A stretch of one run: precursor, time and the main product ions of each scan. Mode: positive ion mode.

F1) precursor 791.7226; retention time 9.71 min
m/z=492.4109; h=360 / m/z=493.4225; h=674 / m/z=494.4274; h=1000 / m/z=518.4279; h=555 / m/z=519.4395; h=362 / m/z=520.4450; h=552 / m/z=546.4604; h=568 / m/z=548.4754; h=469 / m/z=574.4891; h=548 / m/z=576.5061; h=947

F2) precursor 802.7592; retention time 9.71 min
m/z=184.0729; h=307 / m/z=264.2689; h=158 / m/z=502.4955; h=230 / m/z=503.4016; h=244 / m/z=505.4207; h=249 / m/z=522.5237; h=118 / m/z=547.4698; h=182 / m/z=601.5176; h=498 / m/z=784.7551; h=1000 / m/z=785.6717; h=136

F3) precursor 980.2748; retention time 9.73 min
m/z=184.0747; h=56 / m/z=281.0510; h=138 / m/z=355.0662; h=60 / m/z=355.0785; h=43 / m/z=429.0974; h=57 / m/z=503.1097; h=143 / m/z=785.5796; h=51 / m/z=786.6006; h=329 / m/z=962.7858; h=57 / m/z=980.2723; h=1000

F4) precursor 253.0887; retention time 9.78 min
m/z=59.0640; h=380 / m/z=88.9382; h=25 / m/z=114.9535; h=23 / m/z=116.9685; h=683 / m/z=134.9797; h=64 / m/z=152.9906; h=20 / m/z=195.0365; h=1000 / m/z=253.0919; h=95

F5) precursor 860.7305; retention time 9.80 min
m/z=313.2714; h=26 / m/z=547.4714; h=21 / m/z=549.4840; h=433 / m/z=551.5004; h=195 / m/z=573.4853; h=39 / m/z=575.5005; h=55 / m/z=577.5184; h=90 / m/z=825.6770; h=26 / m/z=843.6961; h=141 / m/z=860.7245; h=1000

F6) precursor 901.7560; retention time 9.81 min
m/z=59.0627; h=28 / m/z=184.0775; h=23 / m/z=237.0829; h=7 / m/z=301.2368; h=7 / m/z=596.7643; h=21 / m/z=771.5984; h=23 / m/z=841.7036; h=31 / m/z=842.5964; h=12 / m/z=884.6696; h=31 / m/z=901.7546; h=1000

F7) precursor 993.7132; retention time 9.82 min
m/z=116.9694; h=32 / m/z=184.0798; h=38 / m/z=195.0368; h=1000 / m/z=647.5062; h=108 / m/z=648.5040; h=216 / m/z=695.4974; h=114 / m/z=799.6501; h=91 / m/z=847.6582; h=33 / m/z=873.6815; h=55 / m/z=976.7387; h=97

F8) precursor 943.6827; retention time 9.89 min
m/z=195.0361; h=1000 / m/z=597.4840; h=98 / m/z=598.4767; h=220 / m/z=598.4959; h=70 / m/z=621.4826; h=56 / m/z=622.4832; h=64 / m/z=624.4799; h=72 / m/z=624.5123; h=149 / m/z=926.7307; h=122 / m/z=943.6758; h=592

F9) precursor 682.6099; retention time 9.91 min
m/z=135.1187; h=33 / m/z=161.1313; h=34 / m/z=287.2749; h=49 / m/z=297.2422; h=52 / m/z=367.3354; h=116 / m/z=369.3514; h=1000 / m/z=385.3424; h=61 / m/z=496.2698; h=46 / m/z=665.4546; h=93 / m/z=682.6003; h=432

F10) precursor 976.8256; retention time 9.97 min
m/z=100.1128; h=87 / m/z=184.0757; h=13 / m/z=577.5164; h=12 / m/z=610.4406; h=28 / m/z=635.4504; h=17 / m/z=662.4811; h=13 / m/z=782.5576; h=237 / m/z=782.5884; h=85 / m/z=818.7477; h=19 / m/z=976.8303; h=1000

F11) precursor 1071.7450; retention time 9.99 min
m/z=116.9681; h=36 / m/z=195.0362; h=723 / m/z=844.7121; h=43 / m/z=844.7546; h=22 / m/z=850.6900; h=21 / m/z=876.6816; h=15 / m/z=877.7175; h=59 / m/z=1054.7745; h=21 / m/z=1071.7529; h=1000

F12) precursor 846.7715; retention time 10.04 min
m/z=547.4656; h=469 / m/z=548.4736; h=904 / m/z=549.4781; h=1000 / m/z=551.4923; h=368 / m/z=573.4811; h=424 / m/z=574.4882; h=463 / m/z=575.4940; h=564 / m/z=600.5041; h=441 / m/z=601.5091; h=629 / m/z=829.7161; h=739

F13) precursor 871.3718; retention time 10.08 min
m/z=571.4709; h=142 / m/z=573.4866; h=1000 / m/z=574.4910; h=220 / m/z=575.5024; h=587 / m/z=576.5057; h=132 / m/z=597.4869; h=478 / m/z=598.4897; h=116 / m/z=599.5024; h=441 / m/z=853.7254; h=332 / m/z=854.7291; h=133

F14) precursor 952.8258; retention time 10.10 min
m/z=100.1135; h=68 / m/z=184.0739; h=19 / m/z=495.3931; h=10 / m/z=574.4976; h=12 / m/z=576.5081; h=10 / m/z=603.5345; h=8 / m/z=758.5657; h=178 / m/z=863.5565; h=8 / m/z=935.7695; h=8 / m/z=952.8271; h=1000

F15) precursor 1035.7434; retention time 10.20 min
m/z=116.9726; h=61 / m/z=195.0360; h=1000 / m/z=207.1148; h=59 / m/z=602.5101; h=143 / m/z=841.6528; h=135 / m/z=851.7081; h=90 / m/z=877.7324; h=229 / m/z=901.7510; h=139 / m/z=953.7678; h=64 / m/z=1035.7399; h=575

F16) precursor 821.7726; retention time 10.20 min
m/z=521.4570; h=310 / m/z=522.4601; h=542 / m/z=523.4717; h=460 / m/z=524.4749; h=781 / m/z=547.4720; h=529 / m/z=548.4755; h=1000 / m/z=549.4877; h=255 / m/z=550.4903; h=487 / m/z=575.5024; h=387 / m/z=576.5064; h=890

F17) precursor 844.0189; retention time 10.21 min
m/z=184.0722; h=337 / m/z=577.5220; h=478 / m/z=785.5911; h=697 / m/z=825.6810; h=1000 / m/z=825.7146; h=857

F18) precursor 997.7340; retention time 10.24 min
m/z=116.9684; h=54 / m/z=143.1178; h=35 / m/z=195.0363; h=1000 / m/z=650.5228; h=31 / m/z=652.5298; h=43 / m/z=877.7130; h=106 / m/z=937.7408; h=117 / m/z=980.6832; h=57 / m/z=980.8119; h=41 / m/z=997.7411; h=715

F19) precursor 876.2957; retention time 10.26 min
m/z=575.4977; h=349 / m/z=576.5029; h=696 / m/z=577.5096; h=1000 / m/z=578.5126; h=758 / m/z=600.5053; h=261 / m/z=601.5093; h=587 / m/z=602.5125; h=658 / m/z=603.5234; h=166 / m/z=604.5288; h=144 / m/z=858.7508; h=485

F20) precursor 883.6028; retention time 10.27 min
m/z=578.8220; h=1000 / m/z=578.9314; h=223 / m/z=579.8300; h=950 / m/z=580.8151; h=336 / m/z=581.8304; h=289 / m/z=601.5100; h=237 / m/z=610.8738; h=679 / m/z=611.8639; h=211 / m/z=612.8886; h=794 / m/z=879.7366; h=229

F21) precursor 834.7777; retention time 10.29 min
m/z=535.4712; h=722 / m/z=537.4874; h=884 / m/z=547.4714; h=117 / m/z=549.4867; h=349 / m/z=561.4870; h=972 / m/z=563.5027; h=564 / m/z=575.5027; h=1000 / m/z=577.5167; h=85 / m/z=589.5192; h=219 / m/z=817.7233; h=62

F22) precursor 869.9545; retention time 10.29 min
m/z=252.2674; h=72 / m/z=523.4739; h=207 / m/z=553.5059; h=106 / m/z=554.4975; h=53 / m/z=572.5835; h=216 / m/z=811.5938; h=97 / m/z=839.6898; h=1000

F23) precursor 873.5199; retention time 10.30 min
m/z=573.4867; h=309 / m/z=574.4899; h=329 / m/z=575.5011; h=1000 / m/z=576.5042; h=792 / m/z=577.5172; h=185 / m/z=578.5217; h=197 / m/z=599.5016; h=722 / m/z=600.5055; h=678 / m/z=602.5209; h=227 / m/z=856.7437; h=450

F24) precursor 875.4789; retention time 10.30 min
m/z=574.4888; h=241 / m/z=575.4966; h=520 / m/z=576.5048; h=880 / m/z=577.5091; h=1000 / m/z=578.5157; h=439 / m/z=600.5046; h=479 / m/z=601.5086; h=724 / m/z=602.5143; h=383 / m/z=857.7470; h=299 / m/z=858.7521; h=228

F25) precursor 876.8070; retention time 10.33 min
m/z=575.4932; h=271 / m/z=576.4985; h=555 / m/z=577.5088; h=918 / m/z=578.5130; h=1000 / m/z=579.5161; h=734 / m/z=601.5091; h=481 / m/z=602.5156; h=751 / m/z=603.5170; h=596 / m/z=605.5306; h=227 / m/z=859.7544; h=749

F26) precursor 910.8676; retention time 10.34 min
m/z=563.5013; h=277 / m/z=577.5170; h=165 / m/z=589.5204; h=1000 / m/z=611.5034; h=250 / m/z=613.5201; h=276 / m/z=623.5034; h=260 / m/z=625.5150; h=160 / m/z=637.5137; h=164 / m/z=892.8374; h=742 / m/z=893.7571; h=448

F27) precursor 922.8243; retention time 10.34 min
m/z=293.2273; h=40 / m/z=311.2379; h=80 / m/z=313.2734; h=43 / m/z=575.5040; h=159 / m/z=577.5187; h=1000 / m/z=601.5195; h=91 / m/z=623.5039; h=317 / m/z=625.5163; h=71 / m/z=649.5193; h=368 / m/z=905.7587; h=231

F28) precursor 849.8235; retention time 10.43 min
m/z=549.4862; h=588 / m/z=550.4891; h=778 / m/z=551.5014; h=450 / m/z=552.5044; h=632 / m/z=575.5010; h=735 / m/z=576.5040; h=1000 / m/z=577.5173; h=355 / m/z=578.5195; h=580 / m/z=603.5331; h=125 / m/z=604.5371; h=314

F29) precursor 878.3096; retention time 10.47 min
m/z=576.5027; h=394 / m/z=577.5079; h=895 / m/z=578.5142; h=1000 / m/z=579.5236; h=775 / m/z=580.5261; h=551 / m/z=602.5182; h=395 / m/z=603.5233; h=806 / m/z=604.5269; h=769 / m/z=605.5383; h=87 / m/z=860.7626; h=183

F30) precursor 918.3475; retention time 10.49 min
m/z=612.8846; h=167 / m/z=613.8891; h=1000 / m/z=614.8959; h=159 / m/z=918.3466; h=799

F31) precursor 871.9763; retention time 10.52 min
m/z=563.4985; h=1000 / m/z=565.5177; h=384 / m/z=572.5760; h=803 / m/z=574.4913; h=371 / m/z=574.5834; h=819 / m/z=575.4996; h=507 / m/z=577.5130; h=671 / m/z=589.5161; h=884 / m/z=603.5312; h=788 / m/z=854.8154; h=298

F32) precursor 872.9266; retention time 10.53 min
m/z=263.2368; h=22 / m/z=313.2743; h=26 / m/z=551.5004; h=106 / m/z=573.4850; h=277 / m/z=575.5004; h=1000 / m/z=577.5146; h=147 / m/z=599.4995; h=686 / m/z=601.5132; h=206 / m/z=603.5361; h=24 / m/z=855.7397; h=285

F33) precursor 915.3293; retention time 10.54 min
m/z=609.8645; h=30 / m/z=610.8710; h=338 / m/z=611.8766; h=356 / m/z=612.8828; h=209 / m/z=613.8887; h=75 / m/z=614.8905; h=10 / m/z=615.5295; h=10 / m/z=617.5428; h=7 / m/z=896.8688; h=12 / m/z=915.3298; h=1000

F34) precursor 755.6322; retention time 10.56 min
m/z=59.0636; h=183 / m/z=184.0821; h=18 / m/z=247.2492; h=21 / m/z=287.2769; h=11 / m/z=369.3472; h=101 / m/z=369.3658; h=36 / m/z=481.4509; h=43 / m/z=510.4639; h=45 / m/z=738.5425; h=36 / m/z=755.6422; h=1000

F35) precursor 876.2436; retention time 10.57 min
m/z=263.2372; h=25 / m/z=575.5022; h=461 / m/z=576.5063; h=926 / m/z=577.5173; h=485 / m/z=578.5214; h=856 / m/z=601.5182; h=404 / m/z=602.5221; h=1000 / m/z=603.5313; h=88 / m/z=604.5360; h=98 / m/z=858.7582; h=135

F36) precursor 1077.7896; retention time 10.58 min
m/z=116.9683; h=48 / m/z=184.0740; h=27 / m/z=195.0367; h=898 / m/z=883.7631; h=120 / m/z=1077.7976; h=1000

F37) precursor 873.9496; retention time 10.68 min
m/z=574.4870; h=233 / m/z=574.5938; h=738 / m/z=575.5019; h=543 / m/z=576.5042; h=1000 / m/z=578.5227; h=167 / m/z=599.5036; h=322 / m/z=600.5054; h=553 / m/z=602.5187; h=178 / m/z=856.7346; h=189 / m/z=856.8454; h=419

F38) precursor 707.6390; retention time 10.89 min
m/z=59.0638; h=546 / m/z=147.1142; h=82 / m/z=161.1325; h=61 / m/z=215.1876; h=71 / m/z=233.2310; h=59 / m/z=287.2719; h=66 / m/z=369.3509; h=730 / m/z=383.3640; h=57 / m/z=384.3780; h=129 / m/z=707.6365; h=1000

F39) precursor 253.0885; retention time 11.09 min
m/z=59.0638; h=392 / m/z=88.9386; h=21 / m/z=116.9690; h=613 / m/z=134.9792; h=46 / m/z=152.9893; h=26 / m/z=195.0367; h=1000 / m/z=253.0899; h=124

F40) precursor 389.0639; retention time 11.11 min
m/z=116.9688; h=228 / m/z=134.9794; h=35 / m/z=195.0365; h=1000 / m/z=371.0536; h=184 / m/z=389.0651; h=75

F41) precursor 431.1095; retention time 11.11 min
m/z=116.9694; h=142 / m/z=134.9818; h=27 / m/z=195.0364; h=666 / m/z=237.0834; h=1000 / m/z=431.1113; h=84

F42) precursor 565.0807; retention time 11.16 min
m/z=195.0361; h=206 / m/z=268.9519; h=22 / m/z=310.9985; h=49 / m/z=329.0070; h=133 / m/z=353.0398; h=22 / m/z=371.0547; h=1000 / m/z=565.0842; h=106

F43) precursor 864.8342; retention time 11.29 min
m/z=563.5416; h=134 / m/z=565.5517; h=670 / m/z=577.5204; h=145 / m/z=591.5686; h=1000 / m/z=593.5848; h=104 / m/z=782.5718; h=56 / m/z=806.5541; h=33 / m/z=806.5801; h=36 / m/z=847.8091; h=173 / m/z=864.8265; h=957

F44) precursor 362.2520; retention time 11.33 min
m/z=76.0412; h=73 / m/z=215.1797; h=74 / m/z=233.1908; h=113 / m/z=251.2003; h=342 / m/z=280.2263; h=82 / m/z=308.2219; h=279 / m/z=326.2327; h=1000 / m/z=327.2504; h=121 / m/z=344.2438; h=297 / m/z=362.2513; h=542

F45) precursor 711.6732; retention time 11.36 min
m/z=59.0622; h=318 / m/z=59.0692; h=70 / m/z=195.0303; h=128 / m/z=217.0196; h=161 / m/z=237.0840; h=34 / m/z=517.4501; h=59 / m/z=618.1798; h=65 / m/z=676.4218; h=34 / m/z=711.6693; h=1000

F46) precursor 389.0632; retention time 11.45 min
m/z=116.9684; h=254 / m/z=134.9789; h=34 / m/z=195.0358; h=1000 / m/z=371.0534; h=192 / m/z=389.0644; h=70

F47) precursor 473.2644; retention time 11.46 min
m/z=59.0641; h=100 / m/z=116.9683; h=186 / m/z=134.9815; h=33 / m/z=152.9895; h=35 / m/z=195.0370; h=834 / m/z=237.0829; h=1000 / m/z=279.0952; h=248 / m/z=473.2616; h=532

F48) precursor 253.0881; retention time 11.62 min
m/z=59.0636; h=399 / m/z=88.9376; h=24 / m/z=114.9529; h=22 / m/z=116.9686; h=652 / m/z=134.9789; h=51 / m/z=152.9896; h=21 / m/z=195.0364; h=1000 / m/z=253.0896; h=119

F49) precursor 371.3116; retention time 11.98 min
m/z=59.0633; h=168 / m/z=116.9682; h=456 / m/z=134.9774; h=45 / m/z=195.0358; h=1000 / m/z=268.2626; h=52 / m/z=268.9491; h=122 / m/z=310.9965; h=184 / m/z=329.0074; h=279 / m/z=353.0421; h=78 / m/z=354.3738; h=65

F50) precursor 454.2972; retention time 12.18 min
m/z=101.0605; h=132 / m/z=195.0337; h=15 / m/z=217.0185; h=161 / m/z=217.1367; h=24 / m/z=218.0229; h=121 / m/z=259.0639; h=474 / m/z=260.0678; h=734 / m/z=413.2659; h=366 / m/z=437.2514; h=103 / m/z=454.3028; h=1000

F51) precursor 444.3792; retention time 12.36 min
m/z=59.0635; h=394 / m/z=185.1136; h=91 / m/z=217.0163; h=42 / m/z=250.1803; h=333 / m/z=315.1793; h=238 / m/z=384.2076; h=131 / m/z=427.2940; h=366 / m/z=427.3144; h=119 / m/z=427.3789; h=287 / m/z=444.3850; h=1000

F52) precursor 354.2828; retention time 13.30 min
m/z=59.0512; h=126 / m/z=87.0459; h=76 / m/z=103.0756; h=259 / m/z=175.1329; h=225 / m/z=273.2616; h=110 / m/z=312.9752; h=118 / m/z=319.2776; h=54 / m/z=337.2202; h=368 / m/z=337.2621; h=72 / m/z=354.2865; h=1000

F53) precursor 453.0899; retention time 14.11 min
m/z=217.0172; h=314 / m/z=217.1060; h=29 / m/z=259.0648; h=1000 / m/z=453.0922; h=337

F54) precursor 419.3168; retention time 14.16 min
m/z=71.0864; h=121 / m/z=85.1036; h=76 / m/z=127.1499; h=126 / m/z=149.0237; h=622 / m/z=195.0368; h=115 / m/z=275.1629; h=106 / m/z=314.9877; h=306 / m/z=333.0007; h=111 / m/z=402.3425; h=117 / m/z=419.3180; h=1000

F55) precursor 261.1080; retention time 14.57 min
m/z=98.9760; h=272 / m/z=99.9801; h=51 / m/z=140.0023; h=68 / m/z=158.9959; h=60 / m/z=159.9682; h=54 / m/z=159.9993; h=46 / m/z=201.0463; h=103 / m/z=217.0195; h=32 / m/z=219.0574; h=39 / m/z=261.1104; h=1000

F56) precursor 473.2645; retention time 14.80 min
m/z=59.0630; h=87 / m/z=116.9680; h=191 / m/z=134.9772; h=41 / m/z=195.0361; h=934 / m/z=237.0838; h=1000 / m/z=279.0963; h=227 / m/z=473.2639; h=728

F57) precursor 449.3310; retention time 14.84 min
m/z=59.0636; h=1000 / m/z=116.9640; h=109 / m/z=195.0353; h=452 / m/z=196.0353; h=121 / m/z=197.0389; h=101 / m/z=239.0028; h=133 / m/z=254.9798; h=172 / m/z=255.0927; h=92 / m/z=255.1254; h=69 / m/z=414.3087; h=117

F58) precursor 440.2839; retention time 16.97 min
m/z=59.0525; h=64 / m/z=87.0461; h=97 / m/z=101.0631; h=104 / m/z=115.0762; h=178 / m/z=195.0294; h=217 / m/z=405.2787; h=125 / m/z=423.2523; h=85 / m/z=423.2756; h=85 / m/z=423.3380; h=128 / m/z=440.2783; h=1000

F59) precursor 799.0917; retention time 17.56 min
m/z=217.0182; h=534 / m/z=393.0336; h=24 / m/z=411.0461; h=1000 / m/z=587.0554; h=55 / m/z=605.0711; h=306 / m/z=799.1025; h=187

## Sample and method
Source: Homo sapiens
Clinical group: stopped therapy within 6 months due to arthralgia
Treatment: aromatase inhibitor therapy
Material: serum
Time: 3 months
Method: positive mode
Data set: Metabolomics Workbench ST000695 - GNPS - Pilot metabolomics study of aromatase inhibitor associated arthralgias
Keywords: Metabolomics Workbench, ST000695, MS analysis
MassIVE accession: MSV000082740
